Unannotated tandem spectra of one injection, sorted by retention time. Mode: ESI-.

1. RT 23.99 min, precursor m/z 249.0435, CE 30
154.9729 100
112.9844 93

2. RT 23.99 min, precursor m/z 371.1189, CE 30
351.7382 3
234.9697 3
126.9042 6
112.9845 100
68.9945 24

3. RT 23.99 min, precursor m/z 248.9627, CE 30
154.9729 100
112.9844 79

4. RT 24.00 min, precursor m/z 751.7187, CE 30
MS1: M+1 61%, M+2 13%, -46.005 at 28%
751.7162 48
729.1392 10
548.5139 9
473.4099 8
448.9481 9
412.8616 8
389.3753 9
283.2067 11
93.0166 100
91.0209 11
83.9345 9

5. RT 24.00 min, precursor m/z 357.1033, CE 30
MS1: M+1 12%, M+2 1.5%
112.9844 100
68.9945 24

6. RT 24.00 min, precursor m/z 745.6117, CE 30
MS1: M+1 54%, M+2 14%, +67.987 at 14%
691.3485 100
309.3086 83
204.9606 78
91.0918 81

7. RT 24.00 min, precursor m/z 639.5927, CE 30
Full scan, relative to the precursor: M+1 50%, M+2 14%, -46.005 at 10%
639.5928 68
619.5852 5
94.9959 4
93.0165 100
91.0208 5
78.9910 3
73.0101 4

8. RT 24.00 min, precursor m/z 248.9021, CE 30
154.9729 100
112.9844 80

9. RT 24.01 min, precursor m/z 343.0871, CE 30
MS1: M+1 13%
224.1011 3
112.9844 100
68.9945 26

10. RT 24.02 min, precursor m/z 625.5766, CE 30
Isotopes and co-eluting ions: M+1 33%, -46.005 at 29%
625.5767 72
426.7445 8
325.3296 9
285.9664 10
203.9265 8
197.2440 9
129.9503 8
108.9592 8
107.9955 8
103.8921 9
93.0165 100
91.0208 16
72.9576 9
58.0750 10

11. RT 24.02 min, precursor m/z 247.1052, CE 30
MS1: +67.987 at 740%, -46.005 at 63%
223.9609 40
219.1019 3
208.1884 4
204.9531 3
201.0989 37
131.0339 9
113.0345 100
112.9841 5
103.0388 11
93.0165 5
87.0552 18
59.0489 22
57.0332 6

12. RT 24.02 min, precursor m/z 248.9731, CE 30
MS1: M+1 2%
248.9734 100
154.9729 2
112.9844 1

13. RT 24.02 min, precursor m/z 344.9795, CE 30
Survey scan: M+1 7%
335.0662 6
299.7585 6
295.9889 6
294.8229 6
280.9834 100
112.9846 51
105.0279 5
102.1247 7
93.0165 15
68.9946 13
66.0955 5

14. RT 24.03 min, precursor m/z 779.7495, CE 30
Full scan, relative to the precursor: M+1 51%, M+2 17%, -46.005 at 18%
779.7478 55
751.9387 17
605.1609 17
515.5734 19
449.2077 15
370.8743 15
299.0389 14
239.8577 16
218.7529 16
112.9843 28
93.0165 100
91.0207 15
64.9571 16
58.9393 12

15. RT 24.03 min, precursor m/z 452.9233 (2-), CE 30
695.9225 4
491.6690 5
412.6759 5
360.7641 4
309.7093 4
301.5363 5
301.5189 4
273.6637 4
248.9608 9
242.3190 4
241.8840 5
236.3472 5
221.6121 9
221.5979 24
180.9726 24
155.8113 4
153.4610 4
152.9765 4
140.6603 5
124.7265 5
112.9845 100
88.6057 4
84.9893 5
81.7446 5
72.3314 5
66.4566 5
63.9090 4
63.8775 4

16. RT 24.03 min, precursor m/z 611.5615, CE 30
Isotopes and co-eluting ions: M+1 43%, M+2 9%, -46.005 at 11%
611.5611 81
591.5538 9
93.0166 100

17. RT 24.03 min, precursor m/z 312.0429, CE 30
112.9845 100
68.9944 15

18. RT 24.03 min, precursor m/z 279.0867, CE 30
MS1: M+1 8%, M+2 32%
258.9801 10
243.1098 100
224.9633 7
221.1776 15
221.1643 30
215.1147 99
211.2349 6
197.7692 8
187.1195 10
161.9884 6
128.0092 32
118.9916 12
115.0502 11
112.9846 6
89.9475 6
61.9871 7
50.9736 6

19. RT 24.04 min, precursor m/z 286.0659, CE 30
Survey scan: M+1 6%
217.9793 5
112.9845 100
106.9851 6
68.9945 23

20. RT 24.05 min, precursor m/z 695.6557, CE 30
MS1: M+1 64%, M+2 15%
695.6556 65
675.6500 6
613.6871 4
563.1481 5
517.8931 4
224.9308 11
177.9200 4
139.0465 4
131.0370 3
127.0663 3
93.0165 100
91.0210 5

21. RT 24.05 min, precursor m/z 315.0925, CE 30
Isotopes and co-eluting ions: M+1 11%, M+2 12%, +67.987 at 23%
112.9845 100
68.9945 23

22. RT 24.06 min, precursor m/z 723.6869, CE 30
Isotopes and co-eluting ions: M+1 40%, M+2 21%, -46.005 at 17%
723.6866 71
354.6565 6
281.7609 7
171.1846 6
126.8819 6
93.0165 100
91.0210 7
55.9520 6

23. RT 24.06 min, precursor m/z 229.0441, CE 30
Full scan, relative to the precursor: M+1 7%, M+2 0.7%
115.0502 3
113.0345 3
112.9845 100
68.9945 25

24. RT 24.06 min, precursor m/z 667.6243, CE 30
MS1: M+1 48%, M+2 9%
667.6241 65
647.6185 5
398.8090 4
383.8059 4
378.2760 4
222.0440 23
199.9798 4
186.0304 3
153.0780 3
119.1235 4
116.1243 3
112.9845 5
93.0166 100
91.0209 4
73.0103 3

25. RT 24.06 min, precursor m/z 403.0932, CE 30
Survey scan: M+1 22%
385.6773 4
352.1129 3
222.0352 20
158.9748 67
154.9323 6
127.0367 7
115.9197 100
112.9846 12
100.9324 73

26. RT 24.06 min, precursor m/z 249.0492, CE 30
249.0456 26
154.9729 100
112.9845 75

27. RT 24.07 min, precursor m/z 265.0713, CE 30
229.0937 24
224.0148 31
180.1237 10
170.9467 19
132.8788 15
129.0123 14
116.9964 9
112.9845 100
96.9588 13
74.0897 10
68.9944 19
51.0161 9

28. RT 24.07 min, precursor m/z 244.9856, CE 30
180.9887 100
118.9230 7
112.9846 3

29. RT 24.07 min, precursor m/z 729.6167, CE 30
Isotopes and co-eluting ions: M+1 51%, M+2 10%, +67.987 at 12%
705.0804 42
642.9406 51
492.8277 52
333.7501 44
327.2597 45
326.2577 45
256.9543 42
225.2709 100
180.9240 46
102.9432 44
78.0517 44
71.0395 44

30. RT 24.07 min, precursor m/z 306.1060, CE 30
223.2667 3
223.2534 4
61.9871 100

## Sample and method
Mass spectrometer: Thermo Q Exactive HF-X Orbitrap
This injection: method: reversed phase C30, polarity switching; run type: pooled QC; sample source: Plasma VLDL Fraction; material: Blood (plasma); chromatography: Reversed phase; Thermo Accucore C30 (150 x 2.1 mm, 2.6 µm); sec fraction: QC Pool
Data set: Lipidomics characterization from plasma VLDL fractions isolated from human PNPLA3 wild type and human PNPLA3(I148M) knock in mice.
